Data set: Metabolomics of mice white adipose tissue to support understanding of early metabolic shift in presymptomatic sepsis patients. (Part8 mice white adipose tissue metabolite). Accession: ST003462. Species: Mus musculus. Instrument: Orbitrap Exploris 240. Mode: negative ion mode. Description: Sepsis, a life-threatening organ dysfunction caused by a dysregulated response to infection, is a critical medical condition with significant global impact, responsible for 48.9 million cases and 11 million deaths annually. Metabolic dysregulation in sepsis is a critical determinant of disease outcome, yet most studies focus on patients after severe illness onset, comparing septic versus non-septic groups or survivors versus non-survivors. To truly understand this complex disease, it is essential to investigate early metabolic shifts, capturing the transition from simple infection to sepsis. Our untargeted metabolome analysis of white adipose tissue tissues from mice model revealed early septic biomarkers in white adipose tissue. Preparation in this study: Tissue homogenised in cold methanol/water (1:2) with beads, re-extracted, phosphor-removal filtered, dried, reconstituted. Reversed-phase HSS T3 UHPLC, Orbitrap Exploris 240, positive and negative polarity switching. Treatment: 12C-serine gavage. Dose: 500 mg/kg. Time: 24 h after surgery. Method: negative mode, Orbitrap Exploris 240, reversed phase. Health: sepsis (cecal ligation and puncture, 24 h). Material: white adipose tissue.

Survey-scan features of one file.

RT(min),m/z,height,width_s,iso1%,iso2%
8.05,429.988,2.4e5,3,-,-
8.05,419.959,2.2e5,3,-,-
8.05,243.160,2.0e5,3,-,-
8.08,159.916,1.7e5,86,-,-
8.10,119.908,1.5e5,39,-,-
8.11,100.934,1.5e6,14,-,-
8.11,380.015,3.4e5,3,-,-
8.11,85.947,2.3e5,75,-,-
8.11,344.038,1.8e5,3,-,-
8.11,334.010,1.8e5,3,-,-
8.12,346.054,3.3e5,4,18,-
8.12,390.044,3.3e5,3,-,-
8.12,336.026,2.4e5,4,-,-
8.14,411.305,2.4e5,3,-,-
8.24,194.082,2.9e5,3,-,-
8.27,100.934,1.5e6,10,-,-
8.27,228.846,1.5e5,56,-,-
8.29,458.001,3.1e6,3,30,17
8.29,447.972,1.2e6,3,26,47
8.29,177.957,7.4e5,72,-,-
8.29,470.979,2.6e5,3,38,-
8.29,456.006,1.9e5,3,-,-
8.29,525.989,1.5e5,3,-,-
8.30,618.764,2.2e5,86,-,-
8.30,476.776,1.8e5,141,-,-
8.31,336.859,9.3e5,142,-,-
8.34,534.805,1.6e5,57,-,-
8.35,472.834,5.4e5,96,-,-
8.37,180.900,5.0e5,195,-,-
8.37,192.993,4.2e5,66,-,-
8.37,258.916,4.2e5,92,-,-
8.38,243.890,2.0e5,73,-,-
8.42,343.260,2.8e5,3,-,-
8.43,225.897,2.1e6,69,-,-
8.43,100.934,1.6e6,9,-,-
8.43,221.947,1.6e6,73,-,-
8.43,129.936,7.9e5,75,-,-
8.43,137.899,7.5e5,68,-,-
8.43,167.928,7.0e5,64,-,-
8.43,144.923,5.7e5,72,-,-
8.43,234.924,4.8e5,61,-,-
8.43,173.926,3.7e5,76,-,-
8.43,205.840,3.0e5,58,-,-
8.43,219.863,1.7e5,62,-,-
8.44,328.213,1.8e5,3,-,-
8.46,203.906,3.1e5,84,-,-
8.46,307.856,2.9e5,80,-,-
8.48,239.067,3.3e5,4,13,-
8.49,206.973,1.1e6,69,-,-
8.49,180.973,4.2e5,88,-,-
8.50,213.915,4.1e5,67,-,-
8.53,265.148,3.9e6,4,13,4
8.53,333.136,2.4e5,3,-,-
8.53,350.125,1.8e5,3,-,-
8.54,68.996,1.1e6,7,-,-
8.54,326.830,3.6e5,170,-,-
8.54,193.877,2.6e5,80,-,-
8.54,242.944,1.7e5,69,-,-
8.56,158.908,2.1e5,60,-,-
8.57,253.919,1.7e5,73,-,-
8.58,297.153,2.3e6,8,17,4
8.58,227.894,7.3e5,65,-,-
8.58,248.904,3.0e5,63,-,-
8.59,135.902,2.4e6,59,1,-
8.59,145.931,2.4e6,41,-,-
8.59,235.926,2.3e6,75,-,-
8.59,100.934,1.6e6,9,-,-
8.59,125.873,1.5e6,65,-,-
8.59,215.869,1.4e6,65,-,-
8.59,211.918,1.3e6,68,4,-
8.59,217.866,9.9e5,63,-,-
8.59,224.896,5.0e5,62,-,-
8.59,201.889,4.4e5,64,-,-
8.59,148.879,4.0e5,60,-,-
8.59,338.859,2.8e5,96,-,-
8.59,207.837,2.8e5,59,-,-
8.59,203.886,2.6e5,65,-,-
8.59,169.925,2.4e5,63,-,-
8.59,279.905,2.2e5,54,-,-
8.59,289.934,2.1e5,60,-,-
8.59,142.914,1.9e5,55,-,-
8.59,252.916,1.7e5,42,-,-
8.59,129.867,1.5e5,61,-,-
8.60,238.875,3.1e5,63,-,-
8.60,365.141,1.5e5,8,22,-
8.66,349.836,2.0e5,61,-,-
8.67,226.892,1.8e5,57,-,-
8.68,100.934,1.6e6,6,-,-
8.68,127.870,9.2e5,57,-,-
8.68,101.941,2.9e5,69,-,-
8.68,157.899,2.3e5,63,-,-
8.68,123.902,2.2e5,69,-,-
8.68,133.907,1.6e5,57,-,-
8.69,313.239,2.2e5,3,-,-
8.75,404.846,1.8e5,82,-,-
8.76,320.886,3.1e5,69,-,-
8.77,68.996,1.7e6,5,-,-
8.79,556.228,2.0e6,6,-,-
8.79,102.949,4.4e5,262,-,-
8.79,547.205,4.3e5,6,-,-
8.79,560.183,1.9e5,5,-,-
8.79,549.201,1.5e5,6,-,-
8.80,202.079,1.5e6,4,16,-
8.80,557.234,1.3e6,5,28,32
8.80,547.281,7.5e5,6,25,-
8.80,536.171,6.0e5,5,-,-
8.80,538.166,3.5e5,6,-,-
8.80,421.226,3.5e5,5,29,-
8.80,579.218,3.3e5,5,-,-
8.80,693.211,2.9e5,6,35,22
8.80,501.202,2.3e5,4,-,-
8.80,725.148,2.2e5,5,95,-
8.80,539.173,2.2e5,5,-,-
8.80,403.953,2.1e5,7,-,-
8.80,703.166,1.8e5,5,47,-
8.80,555.239,1.5e5,4,-,-
8.81,411.305,5.3e7,4,27,4
8.81,457.311,4.5e7,4,29,5
8.81,823.618,1.5e7,3,52,17
8.81,112.986,5.6e6,8,3,-
8.81,474.301,5.0e6,3,25,7
8.81,447.282,4.8e6,3,27,31
8.81,525.299,4.3e6,4,31,4
8.81,845.600,3.3e6,3,58,17
8.81,479.293,2.9e6,5,30,5
8.81,511.230,1.5e6,4,32,7
8.81,723.482,1.5e6,3,47,14
8.81,470.288,1.2e6,3,25,-
8.81,876.530,1.1e6,4,64,27
8.81,859.595,1.1e6,3,50,51
8.81,923.543,8.6e5,3,50,27
8.81,552.234,7.3e5,4,46,21
8.81,912.506,7.2e5,4,-,-
8.81,913.512,7.1e5,3,50,42
8.81,91.514,6.0e5,2,-,-
8.81,130.944,5.5e5,5,-,-
8.81,540.234,4.9e5,5,48,-
8.81,537.176,4.8e5,4,-,-
8.81,541.264,4.3e5,4,31,90
8.81,410.299,4.2e5,4,-,-
8.81,456.304,3.4e5,4,-,-
8.81,523.289,2.9e5,3,-,-
8.81,91.626,2.9e5,3,-,-
8.81,737.497,2.8e5,3,-,-
8.81,265.148,2.5e5,4,-,-
8.81,598.239,2.5e5,4,48,-
8.81,110.976,2.4e5,4,-,-
8.81,496.284,2.4e5,4,36,-
8.81,822.612,2.3e5,3,-,-
8.81,188.942,1.9e5,6,-,-
8.81,709.466,1.9e5,3,59,-
8.81,557.197,1.9e5,4,-,-
8.81,524.292,1.8e5,3,-,-
8.81,157.931,1.7e5,5,-,-
8.81,677.461,1.6e5,3,-,-
8.81,469.264,1.6e5,4,-,-
8.81,751.513,1.6e5,3,-,-
8.81,565.239,1.6e5,5,-,-
8.81,203.087,1.5e5,4,-,-
8.82,68.996,2.5e6,7,-,-
8.82,625.223,6.1e5,5,32,30
8.82,657.161,5.1e5,5,41,24
8.82,913.586,2.9e5,4,45,-
8.83,615.268,2.2e5,6,39,-
8.83,609.251,2.0e5,5,-,-
8.83,527.275,1.8e5,6,-,-
8.83,620.222,1.8e5,5,-,-
8.83,376.891,1.5e5,7,-,-
8.85,100.934,1.7e6,10,-,-
8.85,546.199,8.1e5,3,-,-
8.85,299.919,7.2e5,8,-,-
8.85,548.195,2.9e5,2,-,-
8.85,721.487,2.4e5,3,-,-
8.85,569.206,2.0e5,3,50,-
8.85,624.216,2.0e5,6,-,-
8.85,559.176,1.9e5,6,-,-
8.85,384.161,1.8e5,5,-,-
8.86,309.174,3.5e6,4,16,52
8.86,446.162,1.5e5,2,-,-
8.94,532.020,2.0e6,4,37,21
8.94,100.934,1.5e6,6,-,-
8.94,521.991,7.4e5,3,43,49
8.94,544.998,1.6e5,4,41,-
8.98,311.169,4.2e6,7,19,4
8.98,379.156,2.8e5,7,24,-
9.06,408.101,2.0e5,3,23,33
9.07,353.200,2.3e6,3,17,4
9.07,393.250,3.6e5,5,23,-
9.09,68.996,1.4e6,12,-,-
9.09,436.132,8.8e5,4,21,30
9.09,446.161,7.9e5,4,21,-
9.09,472.109,5.5e5,4,-,-
9.09,474.106,2.9e5,5,24,17
9.09,459.139,2.3e5,5,27,-
9.09,495.116,2.3e5,5,23,47
9.14,443.332,3.6e5,4,30,-
9.14,542.249,2.0e5,4,34,-
9.14,532.220,2.0e5,4,33,39
9.18,421.227,3.7e6,4,21,3
9.18,135.902,2.5e6,22,1,-
